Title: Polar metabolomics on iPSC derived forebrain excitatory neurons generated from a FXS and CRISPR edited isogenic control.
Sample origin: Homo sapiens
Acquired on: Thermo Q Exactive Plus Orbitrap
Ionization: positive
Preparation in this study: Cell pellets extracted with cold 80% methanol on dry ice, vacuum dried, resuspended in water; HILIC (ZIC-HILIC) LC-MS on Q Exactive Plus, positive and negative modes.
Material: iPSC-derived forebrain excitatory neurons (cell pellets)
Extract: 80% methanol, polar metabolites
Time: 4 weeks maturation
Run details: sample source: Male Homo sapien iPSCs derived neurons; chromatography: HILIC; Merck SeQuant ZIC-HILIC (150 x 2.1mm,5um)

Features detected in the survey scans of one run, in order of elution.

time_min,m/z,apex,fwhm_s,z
8.07,292.102,1.7e5,22,-
8.07,139.988,1.1e5,16,-
8.07,228.086,9.2e4,12,-
8.07,232.082,7.4e4,9,-
8.07,181.097,5.7e4,16,-
8.09,309.129,4.0e5,16,-
8.09,159.149,3.3e5,22,-
8.09,106.087,2.8e5,19,-
8.09,297.111,2.4e5,14,-
8.09,101.108,2.2e5,78,-
8.09,336.087,2.1e5,13,-
8.09,216.066,1.4e5,13,-
8.09,202.108,1.3e5,23,-
8.09,184.097,1.3e5,22,-
8.09,235.180,1.2e5,30,-
8.09,124.041,8.3e4,12,-
8.09,233.044,6.4e4,14,-
8.12,99.056,1.8e5,71,-
8.12,259.107,1.6e5,16,-
8.12,362.084,1.4e5,13,-
8.12,208.061,1.2e5,9,-
8.12,153.102,1.1e5,40,-
8.12,183.149,1.0e5,14,-
8.12,124.999,9.6e4,11,-
8.14,389.179,1.8e5,13,-
8.14,249.156,1.8e5,16,-
8.14,203.223,1.4e5,45,-
8.14,198.112,1.2e5,58,-
8.14,96.045,1.0e5,87,-
8.14,180.102,9.4e4,26,-
8.14,120.091,9.3e4,27,-
8.14,325.154,7.6e4,16,-
8.14,112.076,6.0e4,23,-
8.16,421.132,1.9e5,10,-
8.16,72.056,1.5e5,11,-
8.16,169.134,1.0e5,32,-
8.16,98.097,6.4e4,65,-
8.19,537.195,3.1e5,10,-
8.19,263.146,3.0e5,11,-
8.19,221.018,2.5e5,12,-
8.19,87.079,1.9e5,14,-
8.19,119.085,1.4e5,22,-
8.19,137.082,1.0e5,33,-
8.19,157.988,9.0e4,48,-
8.19,131.342,8.6e4,7,-
8.19,388.342,6.9e4,29,-
8.19,97.160,5.7e4,24,-
8.21,491.180,4.1e5,14,-
8.21,284.106,1.3e5,13,-
8.24,132.062,4.0e5,13,-
8.24,132.092,2.7e5,19,-
8.24,82.014,6.0e4,30,-
8.26,126.055,1.9e5,23,-
8.26,115.050,1.8e5,17,-
8.26,170.033,1.7e5,16,-
8.26,222.112,1.3e5,9,-
8.28,89.108,1.2e5,59,-
8.28,151.097,1.2e5,23,-
8.28,144.102,9.8e4,16,-
8.28,73.085,5.3e4,35,-
8.31,217.129,3.8e5,14,-
8.31,227.125,2.5e5,13,-
8.31,148.043,1.2e5,12,-
8.31,138.103,9.9e4,47,-
8.31,171.145,6.2e4,7,-
8.33,348.070,3.1e5,14,-
8.33,448.143,1.4e5,6,-
8.33,353.074,9.9e4,16,-
8.33,115.063,6.8e4,10,-
8.33,383.217,6.2e4,22,-
8.33,112.112,5.9e4,9,-
8.33,183.149,5.7e4,23,-
8.33,111.044,5.5e4,7,-
8.36,445.165,2.3e5,39,-
8.36,402.128,2.2e5,17,-
8.36,253.121,9.1e4,9,-
8.36,204.087,8.3e4,10,-
8.36,416.373,6.0e4,32,-
8.38,79.042,1.8e5,22,-
8.38,130.038,1.6e5,12,-
8.38,315.127,1.5e5,13,-
8.38,107.061,1.1e5,35,-
8.38,505.147,9.6e4,12,-
8.38,220.133,9.4e4,62,-
8.38,152.071,7.5e4,17,-
8.38,213.160,6.9e4,33,-
8.38,142.123,6.0e4,14,-
8.38,106.053,5.5e4,6,-
8.38,564.050,4.3e4,6,-
8.40,130.042,2.6e5,14,-
8.40,229.118,1.9e5,12,-
8.40,337.096,1.9e5,16,-
8.40,130.097,1.3e5,17,-
8.40,210.072,1.2e5,20,-
8.40,147.095,1.2e5,19,-
8.40,130.065,1.1e5,14,-
8.40,521.126,1.1e5,9,-
8.40,157.097,1.1e5,39,-
8.40,499.144,7.6e4,10,-
8.40,95.013,7.0e4,10,-
8.40,152.082,6.1e4,36,-
8.40,279.093,5.7e4,7,-
8.40,75.056,5.1e4,27,-
8.40,214.071,4.5e4,13,-
8.43,80.050,2.9e5,16,-
8.43,164.067,2.3e5,59,-
8.43,73.077,1.8e5,26,-
8.43,169.986,1.8e5,13,-
8.43,358.164,1.5e5,10,-
8.43,226.050,1.0e5,22,-
8.43,477.162,9.9e4,10,-
8.43,73.790,9.6e4,12,-
8.43,124.041,9.4e4,20,-
8.43,207.014,8.6e4,13,-
8.43,225.087,6.7e4,19,-
8.43,129.139,5.7e4,35,-
8.43,380.047,5.7e4,12,-
8.43,91.095,4.8e4,35,-
8.45,185.032,3.5e5,16,-
8.45,126.022,3.4e5,13,-
8.45,315.115,3.2e5,12,1
8.45,686.098,2.8e5,14,1
8.45,331.092,2.5e5,13,-
8.45,189.123,2.2e5,12,-
8.45,85.029,2.0e5,16,-
8.45,542.068,1.8e5,12,-
8.45,359.091,1.6e5,17,-
8.45,158.986,1.1e5,32,-
8.45,527.141,1.0e5,13,-
8.45,337.108,7.2e4,10,-
8.45,213.123,7.1e4,37,-
8.45,170.055,6.2e4,9,-
8.45,259.190,6.1e4,23,-
8.45,208.133,6.0e4,37,-
8.45,140.071,5.6e4,33,-
8.45,129.055,5.4e4,17,-
8.48,112.040,1.5e5,17,-
8.48,140.082,9.5e4,42,-
8.48,428.036,9.2e4,12,-
8.48,222.112,9.0e4,20,-
8.48,128.082,8.6e4,19,-
8.48,255.097,7.3e4,17,-
8.48,400.244,6.5e4,23,-
8.48,215.094,4.9e4,12,-
8.48,306.181,4.9e4,7,-
8.48,167.118,4.8e4,29,-
8.50,131.047,3.8e5,14,-
8.50,144.982,3.7e5,52,-
8.50,130.035,2.0e5,10,-
8.50,147.059,1.6e5,13,-
8.50,85.042,1.1e5,12,-
8.50,225.054,7.5e4,16,-
8.50,154.098,5.9e4,19,-
8.50,174.149,5.2e4,23,-
8.52,261.144,2.2e5,13,-
8.52,87.056,2.0e5,17,-
8.52,181.097,1.2e5,16,-
8.52,216.067,1.0e5,30,-
8.52,154.087,9.0e4,26,-
8.52,182.092,7.7e4,25,-
8.52,405.111,7.3e4,12,-
8.52,138.091,5.4e4,24,-
8.52,133.101,5.3e4,26,-
8.52,123.092,5.1e4,14,-
8.52,166.097,4.7e4,20,-
8.55,381.079,3.1e5,17,-
8.55,103.087,1.2e5,19,-
8.55,116.034,7.8e4,14,-
8.55,209.038,5.9e4,20,-
8.55,164.070,5.3e4,27,-
8.55,325.113,3.8e4,7,-
8.55,193.122,3.7e4,12,-
8.55,485.064,2.9e4,10,-
8.57,142.134,1.5e5,42,-
8.57,533.157,6.6e4,7,-
8.57,207.107,6.2e4,22,-
8.57,234.185,5.9e4,17,-
8.57,213.022,5.8e4,12,-
8.57,283.165,3.0e4,19,-
8.60,190.071,4.8e5,13,1
8.60,177.025,2.2e5,12,-
8.60,158.096,2.2e5,69,-
8.60,110.060,1.8e5,43,-
8.60,155.043,1.5e5,19,-
8.60,212.053,1.1e5,12,-
8.60,246.181,7.1e4,9,-
8.60,344.066,5.6e4,6,-
8.60,167.081,5.2e4,19,-
8.60,149.071,5.1e4,22,-
8.60,145.050,4.5e4,13,-
8.60,180.044,3.8e4,17,-
8.62,473.119,1.8e5,13,-
8.62,172.060,1.7e5,14,-
8.62,242.079,9.8e4,14,-
8.62,360.150,9.4e4,12,-
8.62,118.091,8.5e4,27,-
8.62,211.108,6.3e4,29,-
8.62,163.133,6.1e4,37,-
8.62,387.087,5.4e4,7,-
8.62,166.046,4.0e4,6,-
